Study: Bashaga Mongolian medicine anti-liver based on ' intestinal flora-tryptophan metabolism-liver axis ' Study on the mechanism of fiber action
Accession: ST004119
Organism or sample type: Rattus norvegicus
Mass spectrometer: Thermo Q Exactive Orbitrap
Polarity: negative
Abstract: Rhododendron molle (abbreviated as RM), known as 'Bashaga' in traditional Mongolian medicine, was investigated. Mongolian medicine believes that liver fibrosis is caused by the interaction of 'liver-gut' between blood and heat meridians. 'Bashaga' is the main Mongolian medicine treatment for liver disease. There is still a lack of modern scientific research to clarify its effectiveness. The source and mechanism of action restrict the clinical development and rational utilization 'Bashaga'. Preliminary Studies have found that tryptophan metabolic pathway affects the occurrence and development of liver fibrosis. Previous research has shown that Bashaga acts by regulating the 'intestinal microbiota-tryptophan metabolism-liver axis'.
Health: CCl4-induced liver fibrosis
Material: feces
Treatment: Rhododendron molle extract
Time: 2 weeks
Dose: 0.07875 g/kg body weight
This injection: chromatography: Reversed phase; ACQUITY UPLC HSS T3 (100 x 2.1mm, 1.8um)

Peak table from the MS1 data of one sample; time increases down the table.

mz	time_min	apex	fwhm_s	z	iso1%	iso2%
212.0230	1.63	5.4e4	11	-	-	-
285.0286	1.63	5.0e4	8	-	-	-
442.0997	1.63	4.9e4	15	-	-	-
240.0545	1.63	4.3e4	15	-	-	-
142.8748	1.63	4.1e4	15	-	-	-
308.0988	1.67	4.5e5	9	-	-	-
380.9244	1.67	4.0e5	13	-	-	-
382.9214	1.67	3.6e5	13	-	-	-
173.0560	1.67	3.1e5	9	-	-	-
188.9969	1.67	2.7e5	6	-	-	-
498.1152	1.67	1.5e5	9	-	-	-
465.9738	1.67	9.1e4	9	-	-	-
516.2044	1.67	6.6e4	11	-	-	-
264.9528	1.67	6.5e4	11	-	-	-
176.0919	1.67	4.3e4	13	-	-	-
300.9295	1.67	3.9e4	13	-	-	-
224.8032	1.67	3.8e4	9	-	-	-
246.1095	1.67	3.5e4	11	-	-	-
195.0327	1.67	3.1e4	15	-	-	-
316.0168	1.67	3.0e4	11	-	-	-
165.8936	1.67	2.9e4	23	-	-	-
341.1090	1.70	5.4e5	11	1	13	-
161.0447	1.70	5.4e5	13	-	-	-
181.0169	1.70	5.2e5	11	-	-	-
387.1147	1.70	5.0e5	11	1	14	-
119.0338	1.70	4.9e5	17	-	-	-
344.9475	1.70	4.3e5	11	-	-	-
220.0823	1.70	3.9e5	11	-	-	-
266.0883	1.70	3.5e5	13	-	-	-
209.0120	1.70	3.1e5	13	-	-	-
101.0231	1.70	3.0e5	19	-	-	-
346.9445	1.70	2.7e5	11	-	-	-
259.9864	1.70	1.9e5	6	-	-	-
221.0663	1.70	1.5e5	13	-	-	-
308.9710	1.70	1.5e5	11	-	-	-
384.9182	1.70	1.3e5	13	-	-	-
315.0769	1.70	1.2e5	9	-	-	-
318.9997	1.70	1.2e5	13	-	-	-
484.0158	1.70	9.1e4	9	-	-	-
459.0451	1.70	8.8e4	9	-	-	-
205.0284	1.70	8.0e4	11	-	-	-
300.0395	1.70	7.7e4	15	-	-	-
362.9898	1.70	7.1e4	11	-	-	-
906.3592	1.70	6.7e4	6	-	-	-
222.9914	1.70	6.2e4	17	-	-	-
441.0340	1.70	6.1e4	11	-	-	-
100.0391	1.70	6.0e4	9	-	-	-
263.0775	1.70	5.9e4	13	-	-	-
152.9854	1.70	5.9e4	11	-	-	-
250.0932	1.70	5.8e4	24	-	-	-
160.0606	1.70	5.7e4	19	-	-	-
281.0879	1.70	5.5e4	13	-	-	-
365.0050	1.70	5.3e4	11	-	-	-
475.1415	1.70	5.1e4	9	-	-	-
255.0180	1.70	4.8e4	13	-	-	-
353.0663	1.70	4.7e4	13	-	-	-
440.0258	1.70	4.5e4	13	-	-	-
207.0074	1.70	4.2e4	24	-	-	-
236.0772	1.70	3.5e4	17	-	-	-
371.9664	1.70	3.3e4	13	-	-	-
237.0663	1.74	2.5e5	9	-	-	-
379.1361	1.74	2.4e5	9	-	-	-
252.0183	1.74	2.3e5	11	-	-	-
241.0022	1.74	2.3e5	11	-	-	-
177.0397	1.74	2.1e5	13	-	-	-
194.9963	1.74	2.0e5	11	-	-	-
211.0277	1.74	1.4e5	15	-	-	-
274.1047	1.74	1.3e5	13	-	-	-
569.1488	1.74	1.3e5	9	-	-	-
224.0231	1.74	9.2e4	19	-	-	-
230.0779	1.74	7.3e4	13	-	-	-
223.0820	1.74	6.7e4	9	-	-	-
282.0289	1.74	6.6e4	15	-	-	-
203.0668	1.74	6.4e4	15	-	-	-
284.0447	1.74	6.3e4	17	-	-	-
207.0505	1.74	6.2e4	11	-	-	-
364.1731	1.74	5.8e4	9	-	-	-
142.0499	1.74	5.7e4	13	-	-	-
202.0715	1.74	5.7e4	15	-	-	-
320.0081	1.74	5.4e4	9	-	-	-
170.0450	1.74	5.0e4	19	-	-	-
222.0075	1.74	4.9e4	11	-	-	-
167.0011	1.74	4.5e4	13	-	-	-
234.0617	1.74	4.3e4	13	-	-	-
254.0341	1.74	4.2e4	13	-	-	-
194.0122	1.74	4.0e4	13	-	-	-
152.0013	1.74	3.1e4	13	-	-	-
227.1146	1.74	3.0e4	11	-	-	-
190.0715	1.74	3.0e4	13	-	-	-
238.1295	1.77	4.0e5	7	-	-	-
327.5608	1.77	3.0e5	11	-	-	-
220.0394	1.77	2.4e5	9	-	-	-
335.0923	1.77	2.3e5	11	-	-	-
305.1356	1.77	1.8e5	11	-	-	-
445.1313	1.77	1.6e5	11	-	-	-
549.1676	1.77	1.6e5	11	-	-	-
283.1036	1.77	1.5e5	11	-	-	-
285.0222	1.77	1.5e5	9	-	-	-
503.1621	1.77	1.3e5	13	-	-	-
210.0880	1.77	1.3e5	9	-	-	-
217.0826	1.77	1.2e5	13	-	-	-
196.0722	1.77	1.1e5	7	-	-	-
307.0720	1.77	1.1e5	11	-	-	-
182.0564	1.77	1.1e5	11	-	-	-
200.0671	1.77	1.0e5	7	-	-	-
288.1205	1.77	9.4e4	9	-	-	-
264.1455	1.77	8.8e4	9	-	-	-
299.0985	1.77	8.2e4	9	-	-	-
209.0662	1.77	8.2e4	15	-	-	-
499.1052	1.77	8.0e4	9	-	-	-
216.0986	1.77	7.8e4	11	-	-	-
188.0922	1.77	7.6e4	11	-	-	-
519.1563	1.77	7.4e4	11	-	-	-
318.1306	1.77	7.2e4	13	-	-	-
193.0170	1.77	7.2e4	11	-	-	-
203.0126	1.77	6.9e4	13	-	-	-
201.0876	1.77	6.9e4	13	-	-	-
239.0229	1.77	6.9e4	9	-	-	-
566.1575	1.77	6.8e4	13	-	-	-
311.0988	1.77	6.5e4	15	-	-	-
383.0524	1.77	6.0e4	7	-	-	-
428.1409	1.77	5.9e4	11	-	-	-
266.0343	1.77	5.8e4	9	-	-	-
337.0782	1.77	5.3e4	9	-	-	-
665.2141	1.77	5.2e4	11	-	-	-
327.1307	1.77	4.9e4	9	-	-	-
234.0188	1.77	4.9e4	9	-	-	-
299.1362	1.77	4.9e4	13	-	-	-
235.0458	1.77	4.9e4	9	-	-	-
323.0308	1.77	4.7e4	11	-	-	-
176.0557	1.77	4.5e4	9	-	-	-
287.0341	1.77	4.4e4	7	-	-	-
473.1512	1.77	4.3e4	9	-	-	-
251.0771	1.77	3.9e4	15	-	-	-
225.0989	1.77	3.9e4	11	-	-	-
262.0933	1.77	3.8e4	11	-	-	-
539.1380	1.77	3.8e4	15	-	-	-
357.1042	1.77	3.8e4	17	-	-	-
462.1727	1.77	3.7e4	9	-	-	-
144.0293	1.77	3.6e4	11	-	-	-
228.0995	1.77	3.5e4	9	-	-	-
303.1199	1.77	3.3e4	11	-	-	-
291.9888	1.77	3.3e4	11	-	-	-
218.0667	1.77	3.3e4	11	-	-	-
292.1040	1.77	3.2e4	13	-	-	-
284.9817	1.77	3.1e4	11	-	-	-
208.8561	1.77	3.0e4	13	-	-	-
435.1982	1.77	2.9e4	33	-	-	-
173.9254	1.81	1.1e5	69	-	-	-
306.1130	1.81	9.8e4	11	-	-	-
245.1142	1.81	4.8e4	11	-	-	-
317.9366	1.81	3.6e4	19	-	-	-
154.9319	1.81	3.1e4	63	-	-	-
289.9234	1.81	2.9e4	11	-	-	-
195.8546	1.84	5.7e5	67	-	-	-
146.9649	1.84	5.3e5	60	-	-	-
168.8862	1.84	2.5e5	15	-	-	-
206.9722	1.84	2.0e5	69	-	-	-
216.8761	1.84	1.6e5	15	-	-	-
201.8473	1.84	1.5e5	65	-	-	-
186.8969	1.84	1.5e5	13	-	-	-
170.8833	1.84	9.0e4	21	-	-	-
134.9869	1.84	5.2e4	67	-	-	-
338.1098	1.84	5.2e4	13	-	-	-
213.8826	1.84	5.1e4	60	-	-	-
188.8939	1.84	4.7e4	37	-	-	-
153.8991	1.84	4.3e4	41	-	-	-
287.9263	1.84	3.6e4	24	-	-	-
195.9054	1.88	3.9e5	39	-	-	-
213.9161	1.88	9.0e4	43	-	-	-
197.8890	1.88	7.9e4	43	-	-	-
192.9582	1.88	6.1e4	37	-	-	-
149.9121	1.88	5.5e4	52	-	-	-
138.0663	1.88	5.4e4	15	-	-	-
126.8799	1.88	3.0e4	33	-	-	-
218.8168	1.92	2.3e5	11	-	-	-
220.8138	1.92	2.3e5	11	-	-	-
208.9359	1.92	1.6e5	41	-	-	-
218.8611	1.92	1.6e5	11	-	-	-
155.8732	1.92	1.5e5	9	-	-	-
157.9000	1.92	1.2e5	11	-	-	-
245.8361	1.92	1.2e5	9	-	-	-
224.9084	1.92	1.2e5	41	-	-	-
176.8741	1.92	1.0e5	11	-	-	-
150.9819	1.92	9.4e4	50	-	-	-
237.8862	1.92	9.4e4	9	-	-	-
210.8668	1.92	8.0e4	6	-	-	-
157.8712	1.92	7.7e4	9	-	-	-
193.8389	1.92	7.7e4	9	-	-	-
222.8109	1.92	6.8e4	9	-	-	-
247.8331	1.92	6.6e4	9	-	-	-
180.9180	1.92	5.4e4	52	-	-	-
183.8476	1.92	4.5e4	9	-	-	-
178.8712	1.92	3.7e4	11	-	-	-
321.9043	1.92	3.1e4	33	-	-	-
220.8581	1.95	1.6e5	9	-	-	-
200.8502	1.95	8.5e4	17	-	-	-
222.8568	1.95	8.0e4	9	-	-	-
105.0181	1.95	6.7e4	19	-	-	-
239.8865	1.95	6.3e4	9	-	-	-
142.9128	1.95	6.0e4	9	-	-	-
104.9267	1.95	5.7e4	60	-	-	-
191.8419	1.95	5.7e4	9	-	-	-
272.8554	1.95	5.5e4	9	-	-	-
228.8456	1.95	4.8e4	13	-	-	-
178.9151	1.95	4.8e4	39	-	-	-
172.8626	1.95	4.4e4	37	-	-	-
230.8429	1.95	4.1e4	11	-	-	-
202.8474	1.95	3.7e4	11	-	-	-
144.9423	1.95	3.7e4	63	-	-	-
227.8694	1.95	3.6e4	11	-	-	-
148.8785	1.95	3.5e4	9	-	-	-
245.8812	1.95	3.4e4	11	-	-	-
116.9239	1.95	3.1e4	11	-	-	-
207.9181	1.99	2.0e5	41	-	-	-
205.9150	1.99	4.8e4	52	-	-	-
188.9324	1.99	3.5e4	58	-	-	-
182.8959	1.99	3.1e4	41	-	-	-
256.8462	1.99	2.9e4	47	-	-	-
224.8707	2.02	3.4e5	39	-	-	-
225.9262	2.02	3.1e5	39	-	-	-
102.9475	2.02	1.6e5	67	-	-	-
196.8844	2.02	1.1e5	71	-	-	-
291.8837	2.02	9.3e4	56	-	-	-
246.8863	2.02	8.8e4	71	-	-	-
268.9195	2.02	4.1e4	20	-	-	-
308.8738	2.02	3.8e4	33	-	-	-
201.9055	2.02	3.7e4	52	-	-	-
196.9257	2.02	3.6e4	52	-	-	-
232.9388	2.02	3.5e4	13	-	-	-
220.8726	2.02	2.9e4	30	-	-	-
190.9278	2.06	4.9e5	65	1	3	13
207.8362	2.06	3.6e5	30	-	-	-
191.9456	2.06	3.5e5	65	-	-	-
307.8560	2.06	2.7e5	52	-	-	-
146.9603	2.06	2.0e5	71	-	-	-
127.8691	2.06	1.7e5	30	-	-	-
163.9279	2.06	1.6e5	39	-	-	-
231.8823	2.06	1.5e5	30	-	-	-
224.9209	2.06	1.3e5	52	-	-	-
215.8680	2.06	1.3e5	35	-	-	-
163.8460	2.06	1.1e5	30	-	-	-
203.8446	2.06	9.7e4	56	-	-	-
198.9358	2.06	8.7e4	39	-	-	-
324.8461	2.06	8.2e4	33	-	-	-
278.8649	2.06	7.9e4	30	-	-	-
278.8532	2.06	7.3e4	50	-	-	-
241.8823	2.06	7.2e4	35	-	-	-
258.9017	2.06	6.8e4	28	-	-	-
152.8940	2.06	6.7e4	24	-	-	-
148.9178	2.06	5.5e4	65	-	-	-
336.8587	2.06	5.2e4	26	-	-	-
263.8765	2.06	5.2e4	48	-	-	-
193.9517	2.06	4.7e4	41	-	-	-
308.8636	2.06	4.3e4	30	-	-	-
216.9662	2.06	4.3e4	15	-	-	-
322.8864	2.06	4.0e4	37	-	-	-
153.0216	2.06	3.8e4	17	-	-	-
230.8747	2.06	3.4e4	26	-	-	-
138.9058	2.06	3.3e4	19	-	-	-
181.8967	2.06	3.2e4	15	-	-	-
118.9974	2.06	3.1e4	13	-	-	-
339.7573	2.06	3.0e4	13	-	-	-
295.9051	2.06	3.0e4	24	-	-	-
181.8380	2.06	3.0e4	26	-	-	-
223.8716	2.06	2.9e4	20	-	-	-
199.8861	2.06	2.9e4	17	-	-	-
185.8921	2.06	2.8e4	50	-	-	-
327.5606	2.10	2.7e5	11	-	-	-
189.8654	2.10	5.3e4	54	-	-	-
337.8767	2.10	5.3e4	35	-	-	-
246.8639	2.10	5.1e4	39	-	-	-
188.9121	2.10	5.0e4	52	-	-	-
304.9149	2.10	4.7e4	60	-	-	-
163.9127	2.10	4.6e4	50	-	-	-
144.8719	2.10	4.4e4	26	-	-	-
171.8652	2.10	4.4e4	26	-	-	-
235.8435	2.10	3.8e4	54	-	-	-
257.8564	2.10	3.6e4	50	-	-	-
204.9020	2.10	3.2e4	50	-	-	-
222.8737	2.13	3.7e5	39	-	-	-
276.8678	2.13	2.0e5	30	-	-	-
133.0131	2.13	1.4e5	20	-	-	-
179.9355	2.13	1.0e5	60	-	-	-
249.8924	2.13	8.2e4	37	-	-	-
180.9118	2.13	5.6e4	56	-	-	-
187.8729	2.13	5.3e4	33	-	-	-
297.8272	2.13	5.3e4	39	-	-	-
278.8412	2.13	5.1e4	37	-	-	-
159.8859	2.13	3.9e4	52	-	-	-
189.8699	2.13	3.8e4	30	-	-	-
305.8608	2.13	3.6e4	22	-	-	-
173.8704	2.13	3.4e4	35	-	-	-
228.9043	2.13	3.3e4	46	-	-	-
229.9156	2.13	3.1e4	26	-	-	-
232.8971	2.13	2.9e4	30	-	-	-
241.7932	2.13	2.8e4	28	-	-	-
232.8584	2.17	1.9e5	30	-	-	-
259.8776	2.17	1.9e5	28	-	-	-
157.8620	2.17	1.4e5	30	-	-	-
234.8555	2.17	1.1e5	30	-	-	-
161.8489	2.17	9.5e4	30	-	-	-
195.9673	2.17	8.6e4	41	-	-	-
242.8873	2.17	8.0e4	28	-	-	-
177.8439	2.17	7.7e4	35	-	-	-
218.8760	2.17	7.7e4	35	-	-	-
179.8410	2.17	7.5e4	30	-	-	-
261.8750	2.17	6.9e4	26	-	-	-
244.8967	2.17	5.9e4	37	-	-	-
362.8754	2.17	5.8e4	56	-	-	-
286.8966	2.17	5.4e4	26	-	-	-
233.8794	2.17	5.1e4	28	-	-	-
338.8591	2.17	4.4e4	37	-	-	-
245.9031	2.17	4.2e4	26	-	-	-
206.8239	2.17	4.1e4	33	-	-	-
326.8463	2.17	3.4e4	33	-	-	-
259.8352	2.17	3.4e4	37	-	-	-
197.9058	2.17	3.2e4	26	-	-	-
234.0194	2.17	3.1e4	17	-	-	-
295.7362	2.17	3.0e4	22	-	-	-
249.8487	2.21	5.2e5	33	-	-	-
122.8930	2.21	4.5e5	56	-	-	-
205.8391	2.21	3.6e5	30	-	-	-
216.8532	2.21	2.0e5	56	1	21	-
320.8863	2.21	1.5e5	41	-	-	-
226.8693	2.21	1.5e5	41	-	-	-
204.8631	2.21	1.3e5	30	-	-	-
209.8332	2.21	1.1e5	30	-	-	-
206.8603	2.21	9.4e4	30	-	-	-
159.8591	2.21	7.9e4	30	-	-	-
253.8427	2.21	6.5e4	39	-	-	-
214.8919	2.21	5.9e4	33	-	-	-
182.9186	2.21	5.8e4	39	-	-	-
187.8499	2.21	5.7e4	50	-	-	-
205.8604	2.21	5.6e4	52	-	-	-
241.9112	2.21	5.2e4	45	-	-	-
142.8748	2.21	5.2e4	30	-	-	-
188.8576	2.21	5.0e4	50	-	-	-
174.0399	2.21	4.8e4	20	-	-	-
116.9316	2.21	4.4e4	67	-	-	-
210.0878	2.21	3.9e4	11	-	-	-
165.8431	2.21	3.8e4	28	-	-	-
225.8717	2.21	3.6e4	33	-	-	-
120.8976	2.21	3.5e4	46	-	-	-
280.8679	2.21	3.0e4	50	-	-	-
245.9707	2.24	1.9e5	17	-	-	-
228.8664	2.24	4.6e4	45	-	-	-
231.0232	2.24	4.3e4	17	-	-	-
230.8815	2.24	4.0e4	58	-	-	-
316.7784	2.24	3.6e4	37	-	-	-
161.8931	2.24	3.4e4	50	-	-	-
195.0327	2.24	3.2e4	20	-	-	-
235.9416	2.24	3.0e4	15	-	-	-
165.8935	2.24	2.8e4	39	-	-	-
259.9993	2.24	2.8e4	13	-	-	-
270.9107	2.28	9.6e4	15	-	-	-
290.9684	2.28	6.3e4	17	-	-	-
202.9408	2.28	6.0e4	45	-	-	-
116.0341	2.28	5.9e4	15	-	-	-
272.9079	2.28	5.9e4	15	-	-	-
276.0036	2.28	5.5e4	15	-	-	-
297.9297	2.28	4.6e4	15	-	-	-
217.0825	2.28	4.2e4	13	-	-	-
244.9624	2.28	4.2e4	15	-	-	-
229.0463	2.28	3.7e4	20	-	-	-
288.9527	2.28	3.6e4	15	-	-	-
322.1145	2.31	5.8e4	24	-	-	-
206.1028	2.31	5.7e4	28	-	-	-
208.0280	2.31	4.4e4	17	-	-	-
175.9587	2.31	3.4e4	60	-	-	-
163.9504	2.31	3.4e4	41	-	-	-
315.9217	2.31	3.3e4	11	-	-	-
199.8494	2.35	3.4e5	67	-	-	-
251.8458	2.35	3.3e5	33	-	-	-
176.8361	2.35	2.7e5	37	-	-	-
178.8332	2.35	2.7e5	28	-	-	-
226.8236	2.35	2.6e5	37	-	-	-
125.8720	2.35	2.4e5	33	-	-	-
103.9189	2.35	2.2e5	60	-	-	-
262.0020	2.35	1.7e5	15	-	-	-
124.8900	2.35	1.6e5	75	-	-	-
203.8553	2.35	9.0e4	33	-	-	-
180.8302	2.35	8.1e4	28	-	-	-
217.8652	2.35	7.7e4	35	-	-	-
205.8524	2.35	6.6e4	30	-	-	-
278.9921	2.35	6.0e4	13	-	-	-
215.9960	2.35	5.0e4	13	-	-	-
260.9939	2.35	5.0e4	13	-	-	-
207.0505	2.35	3.7e4	34	-	-	-
247.8535	2.35	3.5e4	30	-	-	-
231.8945	2.39	3.1e4	45	-	-	-
355.9748	2.39	3.1e4	15	-	-	-
238.0024	2.39	3.0e4	9	-	-	-
145.0608	2.42	6.4e4	13	-	-	-
200.9969	2.42	4.5e4	11	-	-	-
178.0172	2.42	3.8e4	11	-	-	-
333.1304	2.42	3.6e4	17	-	-	-
182.0451	2.42	2.9e4	20	-	-	-
236.0232	2.46	2.9e5	13	-	-	-
202.0286	2.46	2.2e5	11	-	-	-
